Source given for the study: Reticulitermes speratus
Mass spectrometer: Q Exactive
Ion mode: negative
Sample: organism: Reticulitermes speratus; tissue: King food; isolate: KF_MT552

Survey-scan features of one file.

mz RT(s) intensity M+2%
656.7166 156 1.0e5 -
482.8124 158 8.0e4 -
234.1578 158 7.7e4 -
253.1445 160 2.5e5 -
473.2761 160 7.8e4 -
260.9833 162 6.7e4 -
307.8561 165 2.4e5 -
306.0768 167 1.3e5 -
420.2512 169 8.0e5 -
374.2454 169 3.2e5 -
289.9370 169 1.6e5 -
233.1544 171 4.4e5 -
232.9881 171 7.2e4 -
371.1480 177 2.1e5 -
322.8869 184 9.2e4 -
320.8865 186 2.0e5 -
430.9941 186 1.1e5 -
243.1601 186 9.8e4 -
228.9599 186 8.5e4 -
346.9953 186 8.2e4 -
354.0617 186 7.8e4 -
396.9918 186 7.8e4 -
372.1522 186 7.6e4 -
660.7108 190 5.7e5 -
348.8597 190 5.3e5 -
469.7817 190 4.3e5 -
656.7165 190 2.5e5 -
500.7851 190 2.2e5 -
529.8033 190 1.8e5 -
658.7150 190 1.5e5 -
367.2130 190 1.1e5 -
353.8557 190 8.9e4 -
232.9311 190 8.2e4 -
502.7809 190 6.5e4 -
369.2286 194 2.7e5 -
270.2077 196 7.9e4 -
338.8593 199 7.5e4 -
545.2771 201 6.7e4 -
309.1710 208 1.3e5 -
660.7108 218 8.8e5 -
469.7817 218 7.9e5 -
656.7166 218 3.2e5 -
529.8032 218 3.1e5 -
465.7877 218 1.7e5 -
467.7866 218 1.5e5 -
498.7863 218 1.3e5 -
527.8086 218 6.8e4 -
352.8540 220 1.7e6 -
348.8597 220 6.9e5 32
511.7929 220 4.9e5 13
500.7854 220 3.9e5 34
221.9464 220 2.7e5 -
233.9305 220 2.5e5 -
366.9059 220 1.5e5 -
515.7873 220 1.5e5 -
236.9299 220 1.4e5 -
390.8711 220 1.4e5 -
507.7984 220 1.3e5 75
441.7869 220 1.0e5 -
247.9828 220 1.0e5 -
320.8644 220 9.5e4 -
338.8746 220 9.0e4 -
250.9817 220 8.9e4 -
346.8646 220 7.9e4 -
496.7904 220 7.6e4 -
652.7229 220 7.2e4 -
378.7790 220 7.1e4 -
455.8030 220 6.5e4 -
366.8699 220 6.5e4 -
237.9300 220 6.4e4 -
293.1762 226 2.6e5 -
395.2444 236 6.4e4 -
660.7108 246 4.4e5 -
469.7817 246 2.3e5 -
500.7853 246 1.5e5 -
656.7170 246 1.3e5 -
529.8035 246 9.7e4 -
502.7807 246 6.2e4 -
469.7817 271 3.2e5 -
500.7853 271 2.4e5 -
656.7167 271 2.0e5 -
529.8033 271 1.4e5 -
502.7810 271 6.3e4 -
705.3292 275 7.2e4 -
387.2870 277 1.2e5 -
323.9005 300 3.3e5 -
295.9054 300 1.5e5 -
338.8592 300 1.2e5 -
366.9058 300 1.2e5 -
291.8840 300 9.5e4 -
323.9096 300 9.1e4 -
261.8508 300 9.1e4 -
465.7864 300 8.9e4 -
229.9370 300 7.6e4 -
229.8740 300 7.2e4 -
394.2965 325 8.2e4 -
509.7982 331 6.5e4 -
379.9364 331 6.3e4 -
469.7817 350 3.1e5 -
656.7166 350 2.1e5 -
